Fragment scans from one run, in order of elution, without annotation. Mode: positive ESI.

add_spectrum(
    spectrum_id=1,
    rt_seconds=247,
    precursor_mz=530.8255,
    x=[86.0999,110.0759,120.0859,131.1194,159.0949,183.1462,197.1303,211.1458,214.1569,225.1232,227.1713,240.0966,242.1481,269.1613,270.1623,368.2249,370.2086,447.2828],
    relInt=[349,279,158,328,153,141,149,259,383,264,143,160,509,999,235,153,351,160]
)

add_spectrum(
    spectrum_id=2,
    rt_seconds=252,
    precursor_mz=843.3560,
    x=[129.1044,162.0589,197.1321,201.1259,208.0619,211.1444,229.1626,245.1309,246.1416,280.1252,360.1699,377.1718,387.1941,433.1705,434.1753,439.2662,505.2461,618.3319],
    relInt=[111,80,74,84,88,83,71,91,75,92,87,82,87,999,174,93,120,158]
)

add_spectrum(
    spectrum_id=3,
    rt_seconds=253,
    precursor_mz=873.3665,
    x=[156.0766,174.0581,187.0836,200.1463,211.1494,213.1272,240.1276,245.1268,433.1253,433.1721,434.1759,435.1744,441.2094,463.1072,463.1815,464.1875,465.1746,483.2878],
    relInt=[44,42,36,44,43,43,36,36,56,720,129,55,54,37,999,186,58,59]
)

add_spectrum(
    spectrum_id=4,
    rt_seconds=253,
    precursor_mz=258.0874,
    x=[117.0400,145.0302,175.0666,177.0566,192.0702,199.9783,217.0029,227.0214,234.9476,236.0002,237.0068,248.1334,252.9485,253.0263,254.0105,254.9599,255.0130,256.0211],
    relInt=[88,375,120,999,74,179,71,108,102,100,214,189,236,98,399,177,114,79]
)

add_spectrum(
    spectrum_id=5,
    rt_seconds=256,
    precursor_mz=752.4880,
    x=[136.0790,183.1483,199.1816,211.1450,227.1673,229.1555,230.1565,280.1675,298.1750,299.1746,316.1852,317.1870,324.2273,506.3302,524.3441,525.3446,526.3199,527.3236],
    relInt=[167,300,212,339,141,843,206,129,999,176,323,125,228,146,286,137,697,128]
)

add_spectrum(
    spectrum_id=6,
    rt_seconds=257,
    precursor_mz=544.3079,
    x=[86.1024,120.0685,145.0683,203.1261,217.0958,234.1499,242.1496,263.1374,264.1424,274.1332,333.0682,366.8704,376.2222,395.4778,480.4840,481.4903,484.2977,518.2423],
    relInt=[93,55,57,91,75,86,92,999,108,63,89,57,69,55,193,70,56,92]
)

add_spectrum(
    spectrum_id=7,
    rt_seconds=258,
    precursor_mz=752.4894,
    x=[129.1034,136.0782,173.1336,183.1502,211.1469,227.1765,229.1546,251.1503,270.1773,280.1635,298.1733,299.1813,316.1857,342.1788,409.3094,433.1775,524.3369,526.3252],
    relInt=[140,116,114,250,248,118,526,124,111,137,999,178,293,114,137,319,204,620]
)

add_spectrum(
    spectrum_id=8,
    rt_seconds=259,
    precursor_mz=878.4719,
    x=[177.0541,217.1319,354.1816,374.2048,433.1695,434.1781,435.1762,441.1982,463.1852,464.1905,487.2292,501.2480,614.3273,615.3334,618.3291,619.3289,876.4613,878.4684],
    relInt=[400,204,437,311,451,483,356,211,575,484,241,415,416,352,999,340,251,239]
)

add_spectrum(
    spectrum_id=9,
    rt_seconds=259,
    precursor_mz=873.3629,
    x=[207.0646,354.1699,355.2538,433.1700,434.1732,435.1791,441.1936,463.1800,464.1814,465.1873,480.2711,501.2361,560.2566,614.3342,615.3221,618.3289,619.3125,873.3598],
    relInt=[21,19,17,999,228,26,17,871,235,64,16,15,20,40,18,26,16,17]
)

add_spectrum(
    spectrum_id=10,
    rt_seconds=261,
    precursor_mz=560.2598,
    x=[110.0752,116.0769,136.0779,173.1293,177.0542,199.1804,207.1483,209.0946,308.8236,342.1502,412.2644,456.8174,506.2201,536.2351,554.2416,555.2655,558.2487,560.2604],
    relInt=[36,40,29,32,66,38,32,35,33,31,32,29,35,49,29,41,51,999]
)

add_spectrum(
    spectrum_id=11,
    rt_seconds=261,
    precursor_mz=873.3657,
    x=[226.1208,235.1203,245.1233,263.1374,337.2586,433.1720,434.1466,434.1857,463.1827,463.2948,464.1866,465.1928,480.2764,502.2381,534.2201,560.2518,616.3210,618.3218],
    relInt=[258,112,101,112,92,999,86,128,644,84,246,120,137,85,104,225,110,174]
)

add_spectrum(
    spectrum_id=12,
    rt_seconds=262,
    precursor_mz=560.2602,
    x=[108.0141,129.1090,136.0799,139.0534,159.0910,177.0588,182.0998,281.1367,309.8993,343.1668,468.1546,506.2371,512.2311,518.2377,536.2316,554.2508,558.2474,560.2621],
    relInt=[27,29,29,27,27,33,32,38,31,31,28,30,35,30,35,39,76,999]
)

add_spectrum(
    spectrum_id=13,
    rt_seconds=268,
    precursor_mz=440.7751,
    x=[86.1013,130.0467,145.0317,177.0557,178.0592,183.1484,211.1445,212.1515,214.1536,229.1517,230.1556,233.1674,242.1510,248.1382,265.1534,298.1723,317.2016,439.1773],
    relInt=[102,77,361,999,184,166,117,74,72,316,97,106,415,102,453,185,83,67]
)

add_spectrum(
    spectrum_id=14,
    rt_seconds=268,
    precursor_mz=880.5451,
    x=[145.0695,201.1207,207.0664,229.1589,240.1372,242.1486,298.1788,316.1801,355.2347,453.2719,526.3170,527.3221,528.3228,539.3255,634.3928,652.3984,653.4082,880.5528],
    relInt=[131,123,123,230,132,371,481,181,166,120,999,269,149,219,219,796,302,846]
)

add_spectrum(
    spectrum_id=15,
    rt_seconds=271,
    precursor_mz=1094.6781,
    x=[147.0788,162.0531,174.0547,177.0559,207.0696,258.1433,298.1747,456.2810,526.3218,527.3275,541.3688,560.2412,569.3665,639.4131,779.4948,866.5297,867.5353,1094.6771],
    relInt=[102,113,160,175,123,107,178,340,999,490,124,110,220,172,233,375,218,734]
)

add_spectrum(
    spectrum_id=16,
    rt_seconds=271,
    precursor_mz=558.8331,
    x=[145.0960,157.1300,185.1301,197.1310,207.0620,215.1420,229.1546,230.1609,263.1357,297.1907,316.1805,338.1693,343.1902,456.2716,526.3218,548.3027,549.3092,556.2522],
    relInt=[71,208,238,82,83,104,999,64,125,67,78,65,136,67,112,151,127,148]
)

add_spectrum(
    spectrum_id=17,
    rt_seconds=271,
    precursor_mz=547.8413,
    x=[157.1348,183.1483,185.0955,185.1287,207.0671,226.1566,229.1534,230.1594,242.1441,280.1662,286.1692,298.1703,316.1832,317.2018,343.1973,385.2417,456.2886,517.4684],
    relInt=[133,78,119,147,72,61,999,184,62,76,124,155,117,98,155,61,178,63]
)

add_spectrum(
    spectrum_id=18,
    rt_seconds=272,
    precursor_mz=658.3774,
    x=[86.1018,102.0574,172.1135,182.0949,200.0989,227.1505,229.1219,229.1533,230.1587,237.1320,244.0862,296.1777,298.1768,313.1891,316.1800,320.1550,527.3274,658.3785],
    relInt=[107,84,130,84,113,81,126,999,95,147,99,87,96,135,218,94,127,103]
)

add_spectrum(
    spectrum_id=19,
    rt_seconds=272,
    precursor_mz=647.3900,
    x=[84.0871,86.1026,183.1509,185.0946,187.1453,200.1032,201.0997,211.1385,215.1416,229.1551,230.1593,298.1870,316.1848,317.1856,526.3177,527.3157,554.2404,644.0106],
    relInt=[49,50,64,108,65,147,78,48,56,999,148,69,214,59,139,64,112,194]
)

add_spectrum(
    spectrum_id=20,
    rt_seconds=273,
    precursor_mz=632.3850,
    x=[86.1013,130.0687,200.1015,229.1544,230.1605,298.1714,299.1801,313.1820,316.1823,317.1828,339.1983,384.2216,512.2786,526.3193,527.3247,556.2603,625.3773,626.3679],
    relInt=[71,58,56,999,146,144,84,65,182,53,56,95,120,184,110,55,105,84]
)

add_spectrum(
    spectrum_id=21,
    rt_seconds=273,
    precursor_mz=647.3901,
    x=[120.0838,185.0965,185.1649,200.1003,229.1538,230.1630,268.1661,298.1794,316.1891,317.1924,396.2310,508.3069,526.3217,527.3105,554.2413,638.3675,644.0138,645.0093],
    relInt=[58,76,55,88,999,131,62,93,109,84,60,77,223,59,197,67,121,91]
)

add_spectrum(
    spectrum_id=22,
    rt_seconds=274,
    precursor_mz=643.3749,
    x=[172.1102,173.1277,183.1508,184.0738,207.0630,229.1574,230.1649,245.1339,313.1795,316.1847,320.1789,367.2048,541.3040,548.2926,554.2361,555.2532,593.0631,625.3505],
    relInt=[140,122,101,97,228,999,108,111,131,187,96,101,93,143,228,115,126,116]
)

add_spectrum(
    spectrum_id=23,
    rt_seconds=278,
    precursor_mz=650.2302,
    x=[129.1051,136.0806,155.0759,177.0600,229.1508,327.1981,336.1000,355.1155,367.1202,368.1505,396.0128,554.2424,555.2458,556.2459,557.2516,558.2390,572.2582,573.2548],
    relInt=[22,28,23,22,38,21,26,22,36,23,21,999,325,84,34,29,140,21]
)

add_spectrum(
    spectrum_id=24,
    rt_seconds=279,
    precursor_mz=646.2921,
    x=[107.0879,129.1062,159.0942,201.1278,322.2248,349.1091,367.1242,404.1784,456.1776,554.2446,555.2462,556.2449,560.2794,572.2576,573.2562,624.3405,636.7430,644.0062],
    relInt=[24,32,32,24,27,24,42,34,24,999,257,114,31,81,33,24,24,44]
)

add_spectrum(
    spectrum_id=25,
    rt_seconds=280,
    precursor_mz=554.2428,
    x=[148.0063,184.0755,395.2563,413.2644,484.2458,500.2093,501.2238,502.2617,518.2224,519.2297,520.2650,536.1417,536.2354,537.2408,538.2468,538.2835,552.2291,554.2443],
    relInt=[39,10,11,16,26,48,8,13,45,9,12,7,158,49,12,15,12,999]
)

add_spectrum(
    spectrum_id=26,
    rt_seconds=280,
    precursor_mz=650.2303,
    x=[110.0729,215.1361,230.0554,463.2638,524.2498,536.2473,554.1346,554.2441,555.2466,556.2448,557.2442,572.2544,573.2562],
    relInt=[16,12,11,11,12,19,16,999,263,97,20,109,36]
)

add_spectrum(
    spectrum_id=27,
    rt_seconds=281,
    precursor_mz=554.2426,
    x=[148.0081,184.0755,395.2509,413.2619,484.2508,485.2543,500.2135,501.2102,502.2677,518.2231,519.2359,520.2501,520.2725,521.2759,536.2339,537.2388,538.2790,554.2432],
    relInt=[18,15,17,12,20,6,16,6,14,28,14,8,10,6,104,35,15,999]
)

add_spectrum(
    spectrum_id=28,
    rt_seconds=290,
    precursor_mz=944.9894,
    x=[136.0679,145.0582,147.0817,171.1248,200.1620,227.1759,243.1639,272.2037,337.2515,413.1403,438.8985,444.2167,462.2560,608.7676,733.3600,880.0384,909.2072,944.9943],
    relInt=[224,233,283,211,233,211,296,221,290,205,274,293,498,258,293,230,211,999]
)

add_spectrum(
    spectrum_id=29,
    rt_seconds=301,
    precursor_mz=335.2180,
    x=[98.9760,117.0371,117.8514,131.0518,134.0382,144.0803,145.0305,149.0640,157.1001,162.0221,177.0571,198.8782,271.1192,276.8761,294.9144,308.9046,309.9055,312.9303],
    relInt=[54,312,61,56,73,202,999,288,57,59,431,57,59,92,56,53,70,53]
)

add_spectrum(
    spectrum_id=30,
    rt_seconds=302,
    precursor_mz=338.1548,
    x=[89.0434,117.0380,124.0597,134.0426,135.0464,143.0735,144.0835,145.0320,146.0336,149.0614,150.0611,177.0558,178.0543,196.1123,215.8818,238.0087,295.9158,331.2074],
    relInt=[115,280,37,45,89,52,199,999,105,160,44,790,75,36,42,41,48,44]
)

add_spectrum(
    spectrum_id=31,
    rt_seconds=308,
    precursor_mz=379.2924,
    x=[81.0764,105.0727,129.0727,133.0685,135.0826,143.0871,147.0824,157.1027,161.0967,163.0763,171.1191,175.0774,175.1142,185.0995,189.1291,203.1103,245.1892,255.1705],
    relInt=[216,218,322,220,319,272,999,318,344,521,195,227,559,239,204,190,207,230]
)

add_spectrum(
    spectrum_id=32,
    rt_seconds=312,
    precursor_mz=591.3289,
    x=[136.0750,182.0839,183.0816,211.1510,319.2455,337.2536,338.2675,500.2991,518.3259,519.3314,520.3319,536.3456,537.3394,554.3540,555.3619,572.3641,573.3721,576.3335],
    relInt=[128,567,122,72,144,315,72,68,999,448,271,460,135,266,154,136,73,83]
)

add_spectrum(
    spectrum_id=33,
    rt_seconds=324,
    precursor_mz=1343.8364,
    x=[431.2748,432.2813,839.5644,840.5660,841.5721,842.5697],
    relInt=[48,13,999,498,137,25]
)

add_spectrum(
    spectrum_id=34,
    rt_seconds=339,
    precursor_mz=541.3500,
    x=[132.1037,184.0774,213.1696,214.1425,319.2401,337.2511,338.2539,413.2634,468.3462,469.3511,470.3508,480.4801,486.3541,487.3579,498.4953,504.3629,522.3755,526.3541],
    relInt=[237,85,41,66,69,382,53,69,999,328,61,39,371,122,40,140,55,42]
)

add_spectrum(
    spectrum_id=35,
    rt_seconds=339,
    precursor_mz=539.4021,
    x=[86.1017,104.1116,132.1052,159.1181,175.1468,184.0736,209.1310,211.1461,213.1609,214.1428,223.1469,227.1472,319.2421,337.2537,338.2535,355.2579,468.3474,469.3476],
    relInt=[174,159,706,131,151,660,235,125,182,218,113,241,188,999,197,136,814,358]
)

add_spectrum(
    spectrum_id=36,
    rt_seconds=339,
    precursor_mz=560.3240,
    x=[110.0737,123.0855,159.1212,184.0725,223.0957,269.8355,312.0166,346.1190,396.2017,446.9997,469.1942,491.1571,496.0074,499.2432,518.3116,542.3015,543.3246,560.3249],
    relInt=[100,62,68,77,57,55,55,60,60,78,56,72,58,108,66,111,90,999]
)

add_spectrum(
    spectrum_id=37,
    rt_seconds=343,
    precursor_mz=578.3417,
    x=[166.0854,188.0688,209.1418,227.1481,241.1941,253.1976,319.2513,337.2503,338.2592,413.2634,414.2727,431.2809,502.3294,504.3326,560.3303,561.3333,576.2850,578.3426],
    relInt=[30,38,10,12,9,10,11,13,19,111,45,17,34,16,43,18,18,999]
)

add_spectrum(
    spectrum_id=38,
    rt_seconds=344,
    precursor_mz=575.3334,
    x=[166.0880,214.1737,248.1250,319.2434,337.2528,338.2588,355.2590,413.2676,502.3284,503.3351,504.3384,520.3409,521.3433,538.3505,539.3742,556.3625,560.3278,575.3366],
    relInt=[222,61,72,75,442,125,63,65,999,470,74,438,89,281,74,100,67,63]
)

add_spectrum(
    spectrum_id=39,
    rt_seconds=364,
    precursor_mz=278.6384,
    x=[86.1041,104.1099,107.0924,125.0040,136.9330,149.0118,167.0257,184.0746,185.0728,190.9633,192.9583,198.9663,213.9240,216.9799,228.9781,240.0311,240.1020,246.9896],
    relInt=[95,299,95,263,86,95,73,999,98,261,71,92,116,283,220,69,69,68]
)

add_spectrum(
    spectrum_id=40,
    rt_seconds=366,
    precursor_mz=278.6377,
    x=[86.1016,104.1124,112.9961,125.0028,131.0035,136.9334,149.0128,154.9427,162.9487,167.0237,172.9535,180.9559,184.0742,185.0764,190.9655,198.9681,216.9787,228.9785],
    relInt=[87,328,223,195,121,129,151,78,67,102,147,127,999,99,232,123,383,94]
)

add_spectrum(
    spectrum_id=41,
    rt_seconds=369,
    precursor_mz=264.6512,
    x=[104.1112,118.9234,125.0052,136.9325,149.0150,154.9450,162.9499,163.0145,167.0251,172.9555,180.9619,184.0752,190.9637,192.9579,198.9701,210.9710,216.9799,228.9785],
    relInt=[538,110,179,312,117,223,193,114,196,431,122,999,806,138,244,113,697,183]
)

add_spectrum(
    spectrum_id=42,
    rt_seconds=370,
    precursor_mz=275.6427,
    x=[86.1022,93.0752,104.1126,125.0043,164.9863,172.9566,181.0285,184.0752,190.9631,198.9700,213.9219,214.9411,216.9802,228.9802,240.0987,256.0039,258.0047,274.0176],
    relInt=[129,152,127,97,84,83,125,999,231,97,88,296,389,90,188,282,109,136]
)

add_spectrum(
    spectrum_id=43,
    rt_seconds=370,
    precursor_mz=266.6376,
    x=[104.1117,112.9947,125.0033,131.0043,136.9335,149.0133,154.9434,162.9492,172.9539,180.9577,184.0738,185.0785,190.9625,192.9595,198.9655,210.9648,216.9783,228.9770],
    relInt=[528,142,172,100,177,191,158,99,224,120,999,79,443,83,165,89,648,302]
)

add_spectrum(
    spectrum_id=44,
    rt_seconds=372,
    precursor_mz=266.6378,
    x=[86.1027,95.0883,104.1120,112.9949,125.0041,131.0063,136.9348,149.0134,154.9475,162.9543,163.0188,172.9546,184.0730,190.9632,198.9654,216.9790,228.9788,231.9652],
    relInt=[200,67,587,106,169,91,127,222,87,89,76,161,999,376,211,561,169,68]
)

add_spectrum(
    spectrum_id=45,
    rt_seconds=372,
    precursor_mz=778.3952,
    x=[104.1108,134.0614,140.0757,152.0686,184.0746,188.0933,220.0368,313.2711,314.2723,389.2284,454.2903,514.2944,515.2938,532.3002,533.3062,562.3149,563.3175,580.3282],
    relInt=[157,83,287,220,211,119,200,999,130,57,102,107,104,943,278,192,90,115]
)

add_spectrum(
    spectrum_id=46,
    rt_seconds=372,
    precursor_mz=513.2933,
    x=[86.1024,104.1109,124.0442,146.9821,161.1339,196.9789,245.0336,307.2282,311.2548,312.2670,323.1743,415.2749,416.2781,432.2028,433.2856,457.2301,458.2322,476.3198],
    relInt=[18,656,12,70,17,14,13,12,89,16,12,28,22,12,24,999,92,40]
)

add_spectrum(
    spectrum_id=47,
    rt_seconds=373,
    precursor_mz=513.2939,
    x=[104.1102,124.0433,125.0081,146.9825,184.0760,221.1142,280.9856,311.2620,337.2285,344.9294,457.1789,457.2309,458.2215,460.2147,473.2003,476.2603,510.3405,511.3607],
    relInt=[661,34,28,76,76,28,29,54,33,28,51,999,52,48,48,35,30,44]
)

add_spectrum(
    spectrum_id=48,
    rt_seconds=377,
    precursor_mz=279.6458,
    x=[86.1010,104.1113,112.9956,125.0036,131.0022,136.9331,172.9549,180.9612,181.0258,184.0749,185.0792,190.9643,198.9693,216.9780,217.9880,228.9760,240.0993,246.9903],
    relInt=[111,147,59,464,67,80,108,61,226,999,74,146,95,242,52,63,384,49]
)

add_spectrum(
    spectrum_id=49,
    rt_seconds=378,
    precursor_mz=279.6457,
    x=[86.1012,98.9860,104.1097,125.0034,131.0038,136.9340,149.0150,166.0652,172.9543,181.0257,184.0748,185.0769,190.9637,198.9668,216.9794,228.9780,240.0988,257.1038],
    relInt=[126,67,231,543,78,89,73,64,139,126,999,95,262,116,427,92,457,82]
)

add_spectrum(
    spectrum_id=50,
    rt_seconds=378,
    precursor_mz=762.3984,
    x=[122.0622,140.0733,152.0728,170.0825,188.0933,220.0379,276.0632,350.1432,391.2437,393.2585,394.2628,438.2972,516.3062,517.3088,518.3126,546.3165,547.3199,564.3279],
    relInt=[73,63,237,46,57,78,135,45,75,653,197,94,999,299,60,170,52,137]
)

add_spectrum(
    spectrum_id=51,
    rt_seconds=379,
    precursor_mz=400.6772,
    x=[136.9318,188.0942,190.9619,192.9559,210.9702,214.9618,228.9798,239.9895,246.9904,252.9763,258.0049,270.9890,288.9958,294.0091,308.0289,350.1466,355.0113,373.0236],
    relInt=[328,809,570,354,305,291,999,342,526,331,757,668,469,260,480,497,321,553]
)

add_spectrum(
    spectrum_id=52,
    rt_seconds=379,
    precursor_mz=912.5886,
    x=[86.1034,104.1116,120.0882,184.0724,337.2708,460.2711,478.2980,483.2476,484.2417,484.2801,504.2998,507.2496,542.2576,542.3187,543.3241,544.3233,566.3256,650.3083],
    relInt=[26,90,21,161,35,26,27,290,72,33,23,22,36,999,233,75,36,22]
)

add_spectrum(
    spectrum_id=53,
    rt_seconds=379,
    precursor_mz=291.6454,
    x=[86.1004,104.1112,125.0020,128.9899,149.0149,162.9489,166.0661,180.9605,181.0282,184.0741,190.9636,192.9560,198.9681,216.9772,228.9818,234.9917,240.0984,281.1115],
    relInt=[66,186,282,61,131,105,124,72,300,999,90,76,58,341,93,79,187,78]
)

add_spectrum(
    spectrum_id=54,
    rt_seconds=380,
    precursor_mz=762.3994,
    x=[122.0617,152.0712,170.0827,184.0743,220.0366,276.0630,391.2434,392.2453,393.2585,394.2617,395.2677,438.2953,498.2952,516.3062,517.3096,518.3129,546.3159,547.3240],
    relInt=[70,135,60,50,145,141,576,117,580,94,40,86,40,999,250,71,156,44]
)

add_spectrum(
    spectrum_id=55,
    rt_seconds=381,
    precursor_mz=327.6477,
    x=[86.1004,104.1118,111.0880,112.9966,172.9507,184.0732,185.0816,188.0891,190.9633,210.9697,216.9802,226.0165,228.9768,240.0988,246.9873,258.0094,296.0543,319.1854],
    relInt=[198,525,102,108,175,999,156,103,344,294,342,131,220,190,310,111,170,105]
)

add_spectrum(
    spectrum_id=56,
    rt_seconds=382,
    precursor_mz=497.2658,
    x=[104.1114,120.9701,164.0097,184.0746,185.1317,195.0007,258.1109,311.2573,312.2583,313.2671,337.2697,439.2186,441.2394,457.2317,458.2275,473.1975,494.3284,495.3259],
    relInt=[151,55,141,980,61,83,108,121,52,60,175,246,212,999,102,64,158,95]
)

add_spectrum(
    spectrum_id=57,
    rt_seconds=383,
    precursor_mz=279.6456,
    x=[104.1112,112.9944,125.0028,131.0041,136.9334,149.0140,162.9484,172.9540,180.9587,184.0742,185.0768,190.9633,192.9579,198.9677,210.9677,216.9785,228.9778,240.0983],
    relInt=[344,105,151,105,91,151,70,95,82,999,59,190,72,137,70,317,155,58]
)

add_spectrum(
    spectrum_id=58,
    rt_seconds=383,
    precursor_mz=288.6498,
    x=[81.0760,86.1049,104.1116,125.0043,163.0172,181.0252,184.0746,188.9250,214.9413,216.9807,232.9522,237.9972,240.1010,252.9613,256.0039,258.0101,272.9776,276.0321],
    relInt=[84,130,250,332,215,108,999,84,250,109,81,95,162,79,580,95,78,91]
)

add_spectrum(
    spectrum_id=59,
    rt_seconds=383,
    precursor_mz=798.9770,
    x=[104.1110,105.1119,483.2458,484.2520,502.3331,503.3304,520.3376,521.3444,534.3512,539.3110,539.8151,540.3121,540.8199,542.3198,543.3211,544.3273,798.9820],
    relInt=[692,19,78,24,23,12,168,44,14,138,44,31,12,999,241,21,438]
)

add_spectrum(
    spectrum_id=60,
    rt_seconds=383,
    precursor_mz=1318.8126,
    x=[104.1116,105.1141,184.0690,184.1288,207.2108,520.3375,521.3401,542.3168,543.3273,544.3288,568.3360,623.4337,1039.6820,1061.4956,1061.6455,1062.6641,1063.6519,1318.8220],
    relInt=[581,91,82,52,79,999,243,527,154,87,90,146,135,52,351,346,53,58]
)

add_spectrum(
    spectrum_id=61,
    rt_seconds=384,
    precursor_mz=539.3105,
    x=[86.1017,104.1115,105.1145,146.9842,184.0741,240.0998,337.2721,338.2786,473.1968,483.2467,484.2497,499.2120,502.2582,502.3279,503.3307,509.7760,510.2781,539.3115],
    relInt=[18,533,17,44,23,30,58,12,39,999,79,16,26,92,35,26,20,119]
)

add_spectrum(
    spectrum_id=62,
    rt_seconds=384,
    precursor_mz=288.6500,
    x=[95.0904,104.1126,125.0029,155.0057,163.0151,167.0165,184.0747,190.9658,214.9415,216.9799,237.9918,240.0964,252.9565,256.0045,257.0045,270.9679,272.9691,274.0201],
    relInt=[186,186,154,123,122,95,999,117,301,98,150,215,107,380,96,150,134,177]
)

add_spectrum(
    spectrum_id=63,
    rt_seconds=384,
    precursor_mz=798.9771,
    x=[104.1108,105.1177,270.0987,483.2448,484.2691,490.3185,502.3257,513.3213,520.3387,521.3559,539.3061,542.3203,543.3163,544.3182,566.3218,670.2988,751.1982,798.9695],
    relInt=[803,52,58,216,52,58,90,57,459,57,52,999,181,54,70,57,51,59]
)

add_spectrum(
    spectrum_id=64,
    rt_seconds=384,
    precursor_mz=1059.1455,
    x=[104.1105,105.1154,106.1181,254.1550,467.2618,490.3188,519.3143,520.3359,521.3376,542.3204,543.3221,544.3300,550.3434,564.8207,566.3216,568.3434,569.3167,590.3156],
    relInt=[309,73,44,49,41,44,39,418,84,999,241,130,48,42,42,145,39,55]
)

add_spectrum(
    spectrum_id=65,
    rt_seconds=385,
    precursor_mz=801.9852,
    x=[104.1118,260.1548,391.2440,424.2807,437.1834,483.2563,490.3335,520.3324,521.3466,542.3144,543.3209,544.3361,558.3409,566.3246,590.3139,606.3206,786.4188,798.9713],
    relInt=[840,46,123,83,77,71,51,385,92,999,315,55,47,63,70,63,48,84]
)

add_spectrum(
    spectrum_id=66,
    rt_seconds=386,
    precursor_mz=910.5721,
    x=[86.1021,104.1099,184.0756,207.1179,313.2684,314.2795,483.2440,484.2585,485.2400,507.2341,520.3363,521.3248,537.2988,540.3073,542.2159,542.3217,543.3240,544.3281],
    relInt=[37,267,41,16,39,44,194,22,17,17,31,18,41,16,18,999,267,24]
)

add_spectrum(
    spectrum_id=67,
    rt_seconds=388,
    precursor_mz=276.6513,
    x=[95.0920,104.1101,112.9949,118.9254,125.0064,154.9458,167.0204,172.9569,181.0250,184.0740,190.9640,192.9587,198.9688,213.9228,216.9770,228.9784,240.0933,258.0398],
    relInt=[124,186,84,84,110,69,167,102,72,999,267,123,195,83,217,133,191,95]
)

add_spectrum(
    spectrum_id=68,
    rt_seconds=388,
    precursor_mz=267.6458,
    x=[86.1011,104.1108,125.0019,131.0033,136.9326,139.0351,154.9416,162.9479,180.9627,181.0264,184.0728,185.0783,190.9633,198.9682,216.9765,228.9818,240.0982,258.0401],
    relInt=[159,220,371,92,117,89,64,109,96,90,999,63,277,209,318,98,264,121]
)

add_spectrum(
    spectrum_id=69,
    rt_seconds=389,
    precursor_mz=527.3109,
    x=[86.1024,104.1122,105.1150,146.9848,184.0748,240.1008,313.2728,337.2699,387.2872,459.2459,469.2692,471.2490,473.1955,483.2431,498.2777,502.3298,518.3170,527.3127],
    relInt=[90,999,55,120,335,225,132,170,68,62,273,200,134,92,57,69,63,64]
)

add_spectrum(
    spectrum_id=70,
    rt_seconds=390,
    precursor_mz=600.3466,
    x=[106.0702,122.0635,134.0623,140.0731,152.0723,153.0776,170.0827,184.0742,188.0929,189.0953,202.0282,206.1023,220.0367,266.2834,276.0618,498.2958,516.3065,517.3090],
    relInt=[98,529,95,227,411,52,133,51,999,82,50,154,531,53,454,47,502,166]
)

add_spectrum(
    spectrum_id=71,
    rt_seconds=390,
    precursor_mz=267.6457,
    x=[98.9879,104.1102,125.0047,149.0169,154.9456,162.9484,172.9547,180.9568,181.0320,184.0747,185.0802,190.9656,198.9692,210.0914,210.9684,216.9763,228.9748,240.1017],
    relInt=[110,69,321,57,97,162,181,107,112,999,56,456,106,62,74,351,151,164]
)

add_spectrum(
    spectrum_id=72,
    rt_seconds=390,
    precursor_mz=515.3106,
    x=[86.1035,104.1122,140.0708,146.9843,164.9922,184.0742,188.0133,240.0963,313.2729,314.2780,419.2024,457.2293,458.2387,459.2469,460.2562,473.2033,496.2679,502.3246],
    relInt=[99,161,92,828,73,214,19,57,713,73,20,59,24,999,66,20,26,23]
)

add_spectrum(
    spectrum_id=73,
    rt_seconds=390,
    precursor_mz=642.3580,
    x=[106.0683,122.0627,140.0741,152.0723,188.0927,189.0920,206.1030,220.0402,276.0619,294.0743,339.2877,340.2907,475.2161,540.3011,558.3111,559.3197,588.3285,606.3408],
    relInt=[78,111,93,220,567,53,144,112,51,50,999,248,67,99,232,66,48,44]
)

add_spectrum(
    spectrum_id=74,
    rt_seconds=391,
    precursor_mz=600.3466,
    x=[106.0689,122.0629,134.0638,140.0729,152.0732,170.0826,188.0927,189.0955,202.0282,206.1028,220.0378,266.2841,276.0630,277.0666,498.3000,516.3066,517.3123,546.3155],
    relInt=[88,491,86,185,344,97,999,67,48,168,463,61,482,59,52,556,169,56]
)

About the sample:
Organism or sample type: Mus musculus
Acquired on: maXis 4G
Preparation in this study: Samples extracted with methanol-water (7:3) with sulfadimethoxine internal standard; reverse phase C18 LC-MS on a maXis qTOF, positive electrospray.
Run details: extract: methanol-water (7:3); treatment: PLT bile acid gavage; material: stomach
Title: Bile acids gavage experiment
Repository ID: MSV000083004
